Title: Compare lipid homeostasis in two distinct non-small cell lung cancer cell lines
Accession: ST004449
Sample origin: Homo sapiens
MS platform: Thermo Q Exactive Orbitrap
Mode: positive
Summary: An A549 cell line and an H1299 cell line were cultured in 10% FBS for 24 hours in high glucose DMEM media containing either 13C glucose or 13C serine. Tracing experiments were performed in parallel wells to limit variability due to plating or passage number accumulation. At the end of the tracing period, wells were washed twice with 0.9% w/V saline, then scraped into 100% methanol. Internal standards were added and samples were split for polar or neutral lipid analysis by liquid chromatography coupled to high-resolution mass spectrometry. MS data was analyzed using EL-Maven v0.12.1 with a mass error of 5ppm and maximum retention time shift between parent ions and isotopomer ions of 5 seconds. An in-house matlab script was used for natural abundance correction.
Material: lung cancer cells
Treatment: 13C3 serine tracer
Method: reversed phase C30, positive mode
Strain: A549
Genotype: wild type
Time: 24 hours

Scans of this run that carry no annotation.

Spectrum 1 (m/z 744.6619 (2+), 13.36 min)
MZ	Rel. Int.
681.5873	23
663.5795	19
601.3970	13
536.4268	13
417.3446	40
401.3519	36
400.3210	33
399.3350	33
386.3431	16
384.3255	100
382.3100	43
355.2994	16
143.0846	18
131.0852	13
122.0954	17
105.0697	83
91.9970	14
59.0492	12

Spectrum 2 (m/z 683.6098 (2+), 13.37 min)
MZ	Rel. Int.
647.6345	100
645.6256	3
401.3519	19
384.3254	44
383.3895	59
382.3862	96
381.3834	41
366.3628	15
365.3607	21
364.3573	10
355.2992	9
145.1010	5
131.0854	11
117.1388	10
117.0695	8
105.0697	15
101.1152	19
100.1119	58

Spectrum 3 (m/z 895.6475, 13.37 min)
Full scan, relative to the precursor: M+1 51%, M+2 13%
MZ	Rel. Int.
771.6622	6
384.3255	8
331.9083	7
195.0357	100
132.8729	5
119.1213	5
116.9677	48

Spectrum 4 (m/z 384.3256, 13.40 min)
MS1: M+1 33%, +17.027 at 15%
MZ	Rel. Int.
292.1487	68
271.8064	64
209.8983	76
80.0972	49
73.0283	60
68.0298	53
59.0491	100

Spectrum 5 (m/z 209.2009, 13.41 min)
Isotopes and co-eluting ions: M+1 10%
MZ	Rel. Int.
209.2008	100
149.0232	4
143.5492	2
127.1227	5
113.7254	2
93.5558	2
77.6560	2
55.4716	2

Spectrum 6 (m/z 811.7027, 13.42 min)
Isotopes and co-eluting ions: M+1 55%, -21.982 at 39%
MZ	Rel. Int.
111.0915	100

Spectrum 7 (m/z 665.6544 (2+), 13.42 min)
MZ	Rel. Int.
647.6459	60
401.3522	14
385.3031	15
384.3247	100
383.3989	73
381.3856	60
364.3570	13
355.2984	18
252.6152	17
206.0832	12
131.0853	42
120.7433	11
118.9718	14
117.1386	20
117.0695	36
105.0697	44
100.1118	83
59.0491	17

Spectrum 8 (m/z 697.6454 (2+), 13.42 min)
MZ	Rel. Int.
661.6208	22
643.6085	34
638.1082	19
527.3099	18
520.8318	23
397.3762	49
381.3832	76
379.3667	42
271.9349	18
246.3328	18
215.4713	24
188.5458	18
132.2089	16
108.2931	16
103.2037	16
100.1117	100
97.0836	16
81.5156	16

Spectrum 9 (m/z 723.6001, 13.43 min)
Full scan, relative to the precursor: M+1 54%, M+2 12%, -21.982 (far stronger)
MZ	Rel. Int.
723.5994	100
490.5671	1
339.2944	1
141.1114	1
110.0205	1
91.9977	2
83.0601	1
65.0591	1
59.0493	3
51.9867	1
51.0071	1

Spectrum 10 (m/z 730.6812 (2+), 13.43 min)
MZ	Rel. Int.
667.6100	7
412.3579	5
403.3677	27
401.3524	23
386.3409	100
384.3252	54
355.2994	8
275.2119	4
244.3646	4
187.1475	4
148.2156	4
145.1007	6
131.0857	10
126.2351	5
122.0961	6
117.0691	9
116.2492	4
105.0697	39

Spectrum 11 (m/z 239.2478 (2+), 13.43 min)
MZ	Rel. Int.
239.2474	100
202.5486	3
157.1696	10
91.9915	2
89.0599	4
82.3033	2
77.4892	2
76.8011	2
69.2051	2
59.2815	2
54.7523	2
50.1145	2

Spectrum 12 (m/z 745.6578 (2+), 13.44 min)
MZ	Rel. Int.
682.5994	9
665.5905	19
664.5825	9
402.3543	8
401.3526	63
399.3299	9
385.3277	15
384.3252	100
368.7648	6
355.2997	16
333.0242	6
271.4566	6
145.1010	11
131.0851	13
122.0960	11
117.0700	14
105.0698	26
59.0493	9

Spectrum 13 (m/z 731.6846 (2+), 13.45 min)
MZ	Rel. Int.
668.6134	12
404.3673	19
403.3638	15
402.3553	22
401.3486	14
387.3434	100
386.3426	79
385.3286	77
384.3260	49
363.0568	13
215.9069	12
131.3283	10
131.0854	13
117.0697	14
106.0730	14
105.0696	55
77.4813	12
76.8217	11

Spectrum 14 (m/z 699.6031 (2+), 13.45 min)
MZ	Rel. Int.
718.8961	11
417.3467	25
401.3510	27
399.3358	28
384.3241	100
382.3108	44
381.2003	11
371.1536	10
355.2971	24
268.2582	10
251.7681	12
145.1012	16
143.0850	15
131.0855	30
122.0959	19
117.0697	20
105.0697	83
94.6309	10

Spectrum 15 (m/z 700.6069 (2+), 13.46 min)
MZ	Rel. Int.
697.6813	26
610.2072	28
546.2912	26
537.4313	26
484.4140	25
385.3305	49
384.3266	62
383.3142	38
369.0047	27
356.3849	27
204.9381	23
204.6010	24
165.7696	26
131.1089	23
131.0855	24
122.0963	27
106.0722	23
105.0697	100

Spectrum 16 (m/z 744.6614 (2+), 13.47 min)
MZ	Rel. Int.
681.5870	24
663.5745	13
505.2239	11
445.8207	11
422.3492	10
417.3467	37
401.3514	42
400.3195	34
399.3341	32
386.3429	15
384.3260	100
382.3093	35
355.2982	14
145.1010	11
131.0852	20
122.0962	18
105.0698	66
59.0493	10

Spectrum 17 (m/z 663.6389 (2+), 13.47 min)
MZ	Rel. Int.
645.6265	37
381.3844	100
364.3561	15
355.2769	17
328.0189	13
303.5025	11
270.5358	13
215.0093	11
207.9960	12
139.2139	11
120.3313	10
117.1398	12
100.1120	45
97.7215	11
96.9762	12
92.0829	10
91.9919	14
88.7967	12

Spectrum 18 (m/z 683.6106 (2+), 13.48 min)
MZ	Rel. Int.
647.6344	100
401.3508	13
384.3251	41
383.3895	70
382.3862	100
381.3834	47
366.3631	14
365.3598	23
364.3562	9
355.2987	6
131.0850	7
118.1418	4
117.1384	14
117.0698	6
105.0698	11
101.1153	19
100.1119	68
83.0854	4

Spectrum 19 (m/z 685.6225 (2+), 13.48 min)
MZ	Rel. Int.
696.5422	5
649.6401	7
581.8618	5
407.0052	5
403.3665	14
401.3510	18
386.3407	100
385.3274	16
384.3251	53
383.3867	6
382.3837	8
355.2979	8
131.0854	13
122.0958	7
117.0695	10
105.0697	55
101.1153	6
91.9915	8

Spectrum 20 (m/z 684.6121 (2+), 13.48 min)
MZ	Rel. Int.
648.6380	100
402.3552	20
401.3523	12
385.3280	72
384.3945	49
384.3246	53
383.3896	95
382.3860	80
381.3834	36
366.3627	23
365.3604	18
131.0854	26
117.1382	24
117.0701	17
105.0698	32
101.1154	20
100.1120	77
91.9915	12

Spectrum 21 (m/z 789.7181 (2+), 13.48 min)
MZ	Rel. Int.
655.2046	12
651.1829	13
421.6126	11
401.3533	11
384.3233	16
348.4124	11
271.1986	10
228.1016	11
103.1100	10
89.1072	99
86.2408	9
72.0807	100
65.1739	8
59.0495	9
55.0546	13

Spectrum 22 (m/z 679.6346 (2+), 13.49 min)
MZ	Rel. Int.
697.5878	24
695.4825	21
661.6239	57
643.6128	48
611.9004	23
575.0137	19
397.3779	37
381.7157	19
381.3841	78
379.3648	36
223.8878	18
144.1201	17
118.4809	18
117.1388	28
101.5203	16
100.1117	100
77.2775	18
59.1654	18

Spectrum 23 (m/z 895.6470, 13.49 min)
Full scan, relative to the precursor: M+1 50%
MZ	Rel. Int.
458.4213	4
384.3253	8
195.0358	100
164.8362	4
146.0198	5
127.9928	5
116.9679	45

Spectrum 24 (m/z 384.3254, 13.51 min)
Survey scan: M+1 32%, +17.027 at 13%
MZ	Rel. Int.
272.0695	72
242.2639	72
103.0750	100
73.0282	82
61.8905	66
59.0492	98

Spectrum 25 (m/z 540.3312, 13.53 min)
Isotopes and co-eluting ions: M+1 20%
MZ	Rel. Int.
377.4205	100
184.1535	90
168.5127	94
126.3232	86
102.3451	85

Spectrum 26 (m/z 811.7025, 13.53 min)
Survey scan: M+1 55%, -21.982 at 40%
MZ	Rel. Int.
111.0915	100

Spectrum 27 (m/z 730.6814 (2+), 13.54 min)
MZ	Rel. Int.
668.9256	4
667.6148	4
483.6204	4
403.3692	23
402.3519	5
401.3501	32
386.3410	100
384.3255	72
355.2980	11
244.7575	4
208.9397	5
145.1014	5
143.0848	5
131.0853	9
122.0966	8
105.0698	48
91.9908	6
59.0493	8

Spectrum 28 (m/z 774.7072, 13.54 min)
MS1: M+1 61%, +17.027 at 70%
MZ	Rel. Int.
755.0679	3
665.6011	4
433.9771	2
412.3569	7
401.3524	7
384.3244	15
295.2943	2
272.8663	2
167.8985	2
131.0852	3
124.9516	2
117.0703	2
105.0696	4
96.9769	2
74.0963	100
64.9878	2
59.0493	3
57.0838	2

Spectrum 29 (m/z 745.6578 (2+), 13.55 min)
MZ	Rel. Int.
665.5953	13
402.3540	8
401.3525	67
399.3358	8
385.3277	18
384.3252	100
383.3158	9
356.3109	8
355.2993	17
311.9195	7
272.6265	6
233.2543	6
181.1668	7
147.6372	6
145.1014	8
131.0852	10
117.0701	11
105.0697	26

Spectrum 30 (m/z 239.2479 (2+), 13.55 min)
MZ	Rel. Int.
239.2477	100
157.1700	9
97.4020	2
89.0595	6
85.2020	2
81.7269	2
78.7032	3
60.4117	2
58.6843	2

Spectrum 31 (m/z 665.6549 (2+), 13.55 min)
MZ	Rel. Int.
659.3936	14
647.6379	57
434.1732	10
414.6470	11
401.3556	12
384.3238	100
383.3969	54
381.3824	62
366.3713	14
364.3572	11
355.2968	22
255.6926	10
247.3457	10
131.0854	28
117.1383	12
117.0697	29
105.0696	46
100.1119	77

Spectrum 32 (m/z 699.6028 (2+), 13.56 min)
MZ	Rel. Int.
663.5699	17
483.5456	13
417.3478	33
401.3521	48
400.3201	38
399.3352	35
393.7917	14
384.3252	100
382.3091	41
145.1011	22
131.0854	26
122.0962	22
117.0696	32
116.4697	13
105.1129	13
105.0698	96
81.4516	12
73.3970	12

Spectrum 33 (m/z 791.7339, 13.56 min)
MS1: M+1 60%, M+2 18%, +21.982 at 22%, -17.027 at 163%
MZ	Rel. Int.
111.0915	100
72.0807	3

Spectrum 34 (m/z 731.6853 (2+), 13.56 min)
MZ	Rel. Int.
622.7648	16
404.3730	23
403.3661	16
402.3531	30
401.3510	20
387.3444	100
386.3403	73
385.3284	78
384.3253	53
131.0856	16
115.8325	14
105.0696	86
91.9980	20
88.7063	14
81.9171	13
59.5477	11
53.1049	11
52.1697	11

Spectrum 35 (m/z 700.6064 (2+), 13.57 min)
MZ	Rel. Int.
385.3279	57
384.3253	83
383.3116	30
164.8299	21
147.4303	22
145.1011	27
122.0964	31
121.0710	23
105.0698	100
91.9919	44
85.5425	19
82.5778	26
80.7754	20
75.0688	19
70.5821	23
62.6002	17
62.2442	17
57.7850	17

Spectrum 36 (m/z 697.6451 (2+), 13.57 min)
MZ	Rel. Int.
661.6287	47
643.6125	55
397.3770	84
381.3840	100
379.3675	46
364.3565	34
285.9175	22
272.3604	31
256.5501	25
150.0967	23
117.1384	36
113.9603	22
103.8550	25
102.8919	22
100.1120	88
67.3515	22
60.8680	20
60.3520	26

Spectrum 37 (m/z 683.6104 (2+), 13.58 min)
MZ	Rel. Int.
647.6343	100
645.6259	5
401.3523	11
384.3257	32
383.3897	69
382.3865	99
381.3831	47
366.3634	18
365.3594	18
364.3578	11
131.0855	8
118.1418	5
117.1384	10
117.0697	8
105.0697	9
101.1153	22
100.1119	64
83.0855	5

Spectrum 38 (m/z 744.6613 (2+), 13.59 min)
MZ	Rel. Int.
681.5916	26
497.6597	11
461.2545	10
417.3468	46
401.3524	54
400.3186	27
399.3367	23
386.3406	19
384.3254	100
382.3090	34
352.4739	10
326.5651	10
145.1015	10
131.0853	28
122.0962	24
105.0698	65
91.9917	18
87.7384	11

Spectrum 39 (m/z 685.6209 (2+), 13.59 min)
MZ	Rel. Int.
649.6406	10
552.5248	5
477.6430	5
403.3660	16
401.3517	17
386.3406	100
385.3311	9
384.3951	8
384.3256	55
383.3886	10
382.3908	6
355.2998	6
131.0853	14
122.0961	5
117.0698	11
105.0697	57
101.1148	5
100.1117	7

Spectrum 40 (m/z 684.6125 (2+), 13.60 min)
MZ	Rel. Int.
648.6377	100
646.6257	9
402.3573	24
401.3501	12
385.3296	54
384.3911	31
384.3259	47
383.3890	73
382.3861	70
381.3838	28
366.3626	16
365.3604	17
131.0854	21
117.1383	15
117.0694	14
105.0697	22
101.1155	21
100.1119	62

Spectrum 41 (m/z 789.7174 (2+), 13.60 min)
MZ	Rel. Int.
726.0269	13
401.3509	20
384.3252	37
276.7594	11
226.2234	10
128.9180	10
89.1073	90
77.2972	9
72.0807	100
62.9117	8
55.4582	8

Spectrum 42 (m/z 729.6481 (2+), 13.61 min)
MZ	Rel. Int.
614.9962	21
500.6144	22
429.3822	50
412.3550	66
401.3507	34
389.9724	20
384.3254	100
355.2996	26
311.2719	21
240.7191	20
174.5162	22
113.5815	17
105.0697	38
82.5847	18
77.4890	17
63.4379	21
61.2257	19
60.4200	17

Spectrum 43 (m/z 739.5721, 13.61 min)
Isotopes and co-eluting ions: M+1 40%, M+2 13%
MZ	Rel. Int.
656.8178	23
554.4785	21
381.3844	34
206.0622	21
169.8842	18
100.1026	17
59.0606	100

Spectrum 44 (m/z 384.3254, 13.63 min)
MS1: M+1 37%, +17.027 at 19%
MZ	Rel. Int.
355.1251	83
301.1692	68
288.6882	77
150.9571	62
121.1162	60
103.0747	89
91.9984	67
59.0492	100

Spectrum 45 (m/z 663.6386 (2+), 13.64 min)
MZ	Rel. Int.
645.6312	57
440.9947	12
423.6764	13
381.3822	100
364.3584	17
317.7299	12
272.4521	10
256.4390	12
218.4111	11
216.5615	10
190.1554	13
155.2808	12
145.9258	11
138.3094	13
126.2949	12
100.1122	58
91.9907	11
55.9592	10

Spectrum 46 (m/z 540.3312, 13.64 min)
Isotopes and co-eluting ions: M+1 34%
MZ	Rel. Int.
384.8299	100
356.6800	82
159.9469	98
99.0486	99
51.9269	63

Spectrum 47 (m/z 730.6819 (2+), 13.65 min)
MZ	Rel. Int.
667.6099	8
432.9467	4
413.3623	5
403.3674	24
401.3511	26
386.3408	100
385.3294	5
384.3254	65
367.2983	5
355.2977	9
145.1015	4
131.0853	11
117.0692	6
105.0697	48
103.1299	4
99.3743	4
95.4830	4
59.0493	5

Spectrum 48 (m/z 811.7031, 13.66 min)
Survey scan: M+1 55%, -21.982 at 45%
MZ	Rel. Int.
111.0916	100

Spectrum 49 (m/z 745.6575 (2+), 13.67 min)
MZ	Rel. Int.
682.5896	7
665.5936	23
401.3537	65
400.3251	7
399.3382	7
385.3307	16
384.3257	100
355.2988	16
299.2328	7
275.6439	5
197.2692	6
131.0856	15
124.7452	5
122.0961	9
117.0697	11
106.0583	5
105.0695	34
80.1865	6

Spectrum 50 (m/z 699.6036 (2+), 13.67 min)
MZ	Rel. Int.
681.5914	15
464.5572	13
417.3475	38
401.3505	45
400.3214	38
399.3349	29
384.3242	100
382.3096	37
355.2993	17
198.6669	12
179.4097	13
159.0002	13
131.0854	34
122.0967	21
117.0701	28
105.0697	93
91.9917	20
86.1125	12

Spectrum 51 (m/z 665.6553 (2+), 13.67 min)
MZ	Rel. Int.
647.6432	66
401.3506	16
384.3257	100
383.3994	88
381.3833	73
366.3734	29
364.3572	19
355.3008	22
337.8023	11
289.0039	11
181.0995	11
131.0855	38
117.0698	31
106.6117	11
105.0699	53
100.1120	78
83.0852	11
59.0492	15

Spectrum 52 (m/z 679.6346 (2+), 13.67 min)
MZ	Rel. Int.
661.6220	45
643.6102	41
456.4842	15
424.1822	16
397.3778	45
397.2711	19
381.3821	100
379.3659	48
364.3582	21
262.8782	18
255.6239	18
223.5753	18
220.1450	16
170.6004	15
135.0929	16
117.1385	20
108.4654	15
100.1118	77

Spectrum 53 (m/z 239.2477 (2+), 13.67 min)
MZ	Rel. Int.
239.2478	100
215.1891	3
214.9928	2
211.9017	2
186.2839	2
157.1698	9
123.6575	2
103.1657	3
89.0596	3
77.7231	2
68.0833	2
63.1600	2
60.3377	2
56.5885	2

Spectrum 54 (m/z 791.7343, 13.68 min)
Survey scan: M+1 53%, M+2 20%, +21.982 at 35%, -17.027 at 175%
MZ	Rel. Int.
645.4064	2
385.3308	2
111.0916	100

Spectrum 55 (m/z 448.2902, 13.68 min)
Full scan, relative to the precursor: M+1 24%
MZ	Rel. Int.
271.8597	35
185.0810	100
168.1835	30
129.0182	73
128.0796	29
69.0157	30

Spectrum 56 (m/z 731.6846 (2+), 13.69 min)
MZ	Rel. Int.
495.9400	10
493.2206	12
477.7877	11
416.7508	10
404.3702	16
403.3661	23
402.3565	25
401.3519	22
387.3440	100
386.3405	82
385.3288	66
384.3240	57
382.1714	12
356.3047	12
227.1427	10
157.8535	13
122.0963	12
105.0697	53

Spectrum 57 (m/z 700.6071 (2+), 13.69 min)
MZ	Rel. Int.
400.3300	31
388.4872	24
385.3298	69
384.3256	81
360.8175	22
355.1211	23
316.1290	22
214.8944	22
135.2967	20
131.0858	50
122.0961	28
121.0464	25
117.0700	26
106.0738	21
105.0696	100
99.2671	20
84.0993	20
81.0192	22

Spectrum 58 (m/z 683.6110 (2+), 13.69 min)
MZ	Rel. Int.
647.6349	100
645.6279	3
401.3522	9
384.3256	34
383.3898	67
382.3867	96
381.3831	41
366.3633	16
365.3599	22
364.3553	10
355.2995	6
131.0854	7
117.1385	12
117.0697	4
105.0697	11
101.1153	20
100.1120	65
83.0854	6

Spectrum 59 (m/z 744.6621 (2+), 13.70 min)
MZ	Rel. Int.
746.3254	9
726.8334	10
681.5901	24
663.5842	12
461.8370	9
417.3462	28
401.3506	50
400.3201	31
399.3347	18
384.3254	100
382.3081	15
359.4601	10
355.2997	13
206.4960	9
131.0856	14
122.0963	11
117.0692	13
105.0699	65

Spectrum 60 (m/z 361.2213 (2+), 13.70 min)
MZ	Rel. Int.
257.6766	4
233.2707	4
201.7615	4
185.0809	41
157.0130	8
144.1566	4
139.0025	5
129.0180	100
99.6201	4
87.9105	3
69.7579	3
66.1432	4
64.8018	3
60.3989	3
56.8302	3
